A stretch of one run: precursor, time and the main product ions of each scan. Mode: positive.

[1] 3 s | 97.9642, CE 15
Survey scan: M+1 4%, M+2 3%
major (over 15%)	73.7631; 88.4124; 89.5290; 93.5397

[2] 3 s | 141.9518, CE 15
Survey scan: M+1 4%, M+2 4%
major (over 15%)	132.9009

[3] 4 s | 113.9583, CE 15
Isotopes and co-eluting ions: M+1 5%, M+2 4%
major (over 15%)	52.8153; 74.6551; 99.1079; 101.0305; 105.6769

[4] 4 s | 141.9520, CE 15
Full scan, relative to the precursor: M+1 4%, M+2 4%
major (over 15%)	84.9343; 100.9275

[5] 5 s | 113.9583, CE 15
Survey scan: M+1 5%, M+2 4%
major (over 15%)	68.9486; 113.9583

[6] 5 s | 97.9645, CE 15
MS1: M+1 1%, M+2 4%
major (over 15%)	85.6288

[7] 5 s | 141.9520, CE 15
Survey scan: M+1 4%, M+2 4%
major (over 15%)	61.0438; 104.0051

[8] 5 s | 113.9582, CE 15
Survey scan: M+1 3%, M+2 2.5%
major (over 15%)	70.0033; 71.2117; 77.4100; 86.2410; 94.1202; 105.5117

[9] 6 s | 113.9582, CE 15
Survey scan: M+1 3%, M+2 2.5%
major (over 15%)	113.9556

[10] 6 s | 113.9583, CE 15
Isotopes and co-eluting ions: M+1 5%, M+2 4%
major (over 15%)	50.1133; 53.0626; 72.9317; 73.6141; 88.9558

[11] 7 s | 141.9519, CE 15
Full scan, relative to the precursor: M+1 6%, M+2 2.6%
major (over 15%)	82.0097; 97.9649

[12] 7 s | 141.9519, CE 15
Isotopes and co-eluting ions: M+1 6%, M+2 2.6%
major (over 15%)	100.9542

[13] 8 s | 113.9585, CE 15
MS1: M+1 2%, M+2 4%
major (over 15%)	58.3088; 63.1877; 66.1377; 84.4357; 85.5176; 90.1567; 96.4619; 104.0928; 107.5226; 111.7525

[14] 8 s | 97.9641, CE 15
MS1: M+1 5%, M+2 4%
major (over 15%)	51.7567

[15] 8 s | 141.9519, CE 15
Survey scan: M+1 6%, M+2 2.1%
major (over 15%)	106.4933

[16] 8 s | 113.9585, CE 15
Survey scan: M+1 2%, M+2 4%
major (over 15%)	58.7014

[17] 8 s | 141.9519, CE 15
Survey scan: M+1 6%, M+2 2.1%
major (over 15%)	100.9275

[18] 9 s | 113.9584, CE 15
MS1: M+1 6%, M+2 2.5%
major (over 15%)	50.7909; 58.8992; 72.9332; 74.7084; 79.0870; 83.4775; 94.7586; 110.6647

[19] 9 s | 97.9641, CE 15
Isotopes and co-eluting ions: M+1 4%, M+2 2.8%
major (over 15%)	64.6452

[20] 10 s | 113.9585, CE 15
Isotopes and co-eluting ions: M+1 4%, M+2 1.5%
major (over 15%)	56.1324; 58.3496; 76.8283; 99.9996

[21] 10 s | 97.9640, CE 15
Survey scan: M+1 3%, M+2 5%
major (over 15%)	96.7405

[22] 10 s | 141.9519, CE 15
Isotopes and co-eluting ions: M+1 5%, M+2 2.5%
major (over 15%)	50.1930; 62.9774; 72.7554; 100.9290; 111.5019

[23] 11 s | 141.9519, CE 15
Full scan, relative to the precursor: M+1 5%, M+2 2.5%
major (over 15%)	101.6031; 102.0062; 104.0046

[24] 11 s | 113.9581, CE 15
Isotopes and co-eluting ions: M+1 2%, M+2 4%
major (over 15%)	56.6574; 65.5850; 68.0045; 87.2014; 96.5015; 97.5295; 98.3883

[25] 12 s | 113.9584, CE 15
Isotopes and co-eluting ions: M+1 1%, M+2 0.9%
major (over 15%)	93.5327
minor (up to 15%)	53.7758; 64.9372; 72.9323; 78.8999

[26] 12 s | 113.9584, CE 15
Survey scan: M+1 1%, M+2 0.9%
major (over 15%)	72.9318; 113.9559

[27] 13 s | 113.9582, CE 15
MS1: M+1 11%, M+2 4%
major (over 15%)	56.5641; 76.9391; 106.7203; 107.5642; 109.3898; 109.4058

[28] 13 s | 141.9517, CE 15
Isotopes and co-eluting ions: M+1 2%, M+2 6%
major (over 15%)	104.9161

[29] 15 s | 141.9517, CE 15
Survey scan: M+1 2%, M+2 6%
major (over 15%)	84.9548

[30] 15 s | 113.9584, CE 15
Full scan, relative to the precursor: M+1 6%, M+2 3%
major (over 15%)	92.9663; 93.7775

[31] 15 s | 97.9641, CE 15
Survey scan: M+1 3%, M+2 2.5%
major (over 15%)	92.5632

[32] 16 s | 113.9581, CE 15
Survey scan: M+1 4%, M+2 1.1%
major (over 15%)	51.0771; 57.2214; 66.6615; 70.6774; 72.5195; 80.9503; 107.8946

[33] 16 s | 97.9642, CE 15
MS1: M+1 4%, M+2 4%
major (over 15%)	61.1198

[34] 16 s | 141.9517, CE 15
major (over 15%)	97.6290; 102.9513; 122.0151

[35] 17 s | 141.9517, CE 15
major (over 15%)	102.0099; 103.9494

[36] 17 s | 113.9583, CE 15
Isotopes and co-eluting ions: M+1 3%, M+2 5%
major (over 15%)	56.5069; 60.1591; 63.4816; 73.9974; 107.0176

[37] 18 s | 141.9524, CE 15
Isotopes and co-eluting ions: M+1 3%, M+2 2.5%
major (over 15%)	98.9571

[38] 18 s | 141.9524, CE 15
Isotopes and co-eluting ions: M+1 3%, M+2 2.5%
major (over 15%)	69.0670; 104.0055; 127.0468

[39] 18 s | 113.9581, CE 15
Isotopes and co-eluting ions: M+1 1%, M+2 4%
major (over 15%)	54.5729; 60.2020; 64.5601; 110.8053

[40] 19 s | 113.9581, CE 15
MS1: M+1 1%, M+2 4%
major (over 15%)	97.9497

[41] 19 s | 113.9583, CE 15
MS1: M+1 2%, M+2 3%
major (over 15%)	54.9527; 64.6316; 64.6780; 66.8001; 74.8176; 84.6547; 91.2327; 93.0102; 104.3022; 111.0378

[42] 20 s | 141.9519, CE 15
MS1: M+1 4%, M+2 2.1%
major (over 15%)	104.0027; 131.1977

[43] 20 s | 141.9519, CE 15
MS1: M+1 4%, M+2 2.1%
major (over 15%)	100.9498

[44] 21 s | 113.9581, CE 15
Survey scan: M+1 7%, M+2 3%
major (over 15%)	72.9326; 82.3576

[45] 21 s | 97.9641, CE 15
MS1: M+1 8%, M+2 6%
major (over 15%)	59.3110

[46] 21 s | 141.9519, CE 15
major (over 15%)	60.9829; 104.0025; 106.0619

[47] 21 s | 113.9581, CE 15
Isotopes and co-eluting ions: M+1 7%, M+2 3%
major (over 15%)	113.9602

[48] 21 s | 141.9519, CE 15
major (over 15%)	100.9274

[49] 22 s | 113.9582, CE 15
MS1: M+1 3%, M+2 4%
major (over 15%)	77.9751; 78.9916; 100.0976; 106.8713; 108.9470

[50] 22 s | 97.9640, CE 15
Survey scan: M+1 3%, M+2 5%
major (over 15%)	50.6866

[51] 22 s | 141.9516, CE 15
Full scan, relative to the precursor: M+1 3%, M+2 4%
major (over 15%)	97.9617; 103.1088

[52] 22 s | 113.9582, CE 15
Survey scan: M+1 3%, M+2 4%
major (over 15%)	113.9594

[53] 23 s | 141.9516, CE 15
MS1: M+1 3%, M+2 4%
major (over 15%)	104.0028

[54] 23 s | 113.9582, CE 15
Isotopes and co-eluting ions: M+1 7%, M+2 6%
major (over 15%)	72.3089; 75.5225; 80.4542; 111.6243

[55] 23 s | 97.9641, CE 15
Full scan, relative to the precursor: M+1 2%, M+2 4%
major (over 15%)	73.8574

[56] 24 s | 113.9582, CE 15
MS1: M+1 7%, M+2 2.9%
major (over 15%)	54.0623; 66.2213; 81.2186; 81.3532; 87.9684; 109.9039; 111.3705

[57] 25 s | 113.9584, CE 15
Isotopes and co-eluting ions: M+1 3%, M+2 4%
major (over 15%)	72.9347; 73.2409; 77.2212; 112.2154

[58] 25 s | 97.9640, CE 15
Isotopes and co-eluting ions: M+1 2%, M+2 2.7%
major (over 15%)	68.0077

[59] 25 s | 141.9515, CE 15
major (over 15%)	79.4820; 97.9627

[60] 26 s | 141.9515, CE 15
major (over 15%)	103.9516

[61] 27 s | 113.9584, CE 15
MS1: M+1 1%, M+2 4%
major (over 15%)	53.5983; 56.7619; 57.5048; 78.2803; 81.6505; 104.5080; 112.2569

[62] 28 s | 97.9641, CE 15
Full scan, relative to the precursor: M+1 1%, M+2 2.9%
major (over 15%)	78.6082

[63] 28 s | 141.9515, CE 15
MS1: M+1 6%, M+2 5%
major (over 15%)	98.9589

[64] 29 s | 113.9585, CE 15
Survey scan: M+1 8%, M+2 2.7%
major (over 15%)	50.6401; 51.2366; 53.8255; 80.5611; 80.8075; 113.9594

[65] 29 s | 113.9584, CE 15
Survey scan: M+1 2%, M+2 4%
major (over 15%)	51.8408; 71.4922; 74.8014; 105.9204

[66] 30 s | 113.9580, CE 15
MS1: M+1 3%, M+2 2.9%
major (over 15%)	77.5868; 95.5543; 96.2579; 98.9592; 110.6279

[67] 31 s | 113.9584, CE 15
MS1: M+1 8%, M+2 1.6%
major (over 15%)	54.7660; 62.1284; 72.3747; 82.3146; 83.9498; 87.2642; 100.3992; 102.4795

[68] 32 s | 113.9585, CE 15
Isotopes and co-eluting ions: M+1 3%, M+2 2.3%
major (over 15%)	59.8921; 69.3720; 80.5765; 81.3316; 97.2358

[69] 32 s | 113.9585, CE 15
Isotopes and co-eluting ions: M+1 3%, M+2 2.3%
major (over 15%)	53.6100

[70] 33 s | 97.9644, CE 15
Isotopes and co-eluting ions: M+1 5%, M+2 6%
major (over 15%)	85.5117

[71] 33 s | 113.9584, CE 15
major (over 15%)	66.9771; 71.9451; 72.9340; 80.9451

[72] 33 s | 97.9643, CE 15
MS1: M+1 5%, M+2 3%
major (over 15%)	96.1825

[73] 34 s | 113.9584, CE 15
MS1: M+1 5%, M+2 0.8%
major (over 15%)	54.1637; 57.3165; 62.1455; 73.0679; 102.6979

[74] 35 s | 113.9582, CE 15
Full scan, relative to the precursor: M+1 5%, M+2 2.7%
major (over 15%)	50.8768; 63.6801; 77.2134; 77.7533; 84.3839; 84.6749; 85.3146

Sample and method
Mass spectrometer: Waters SYNAPT G2-S
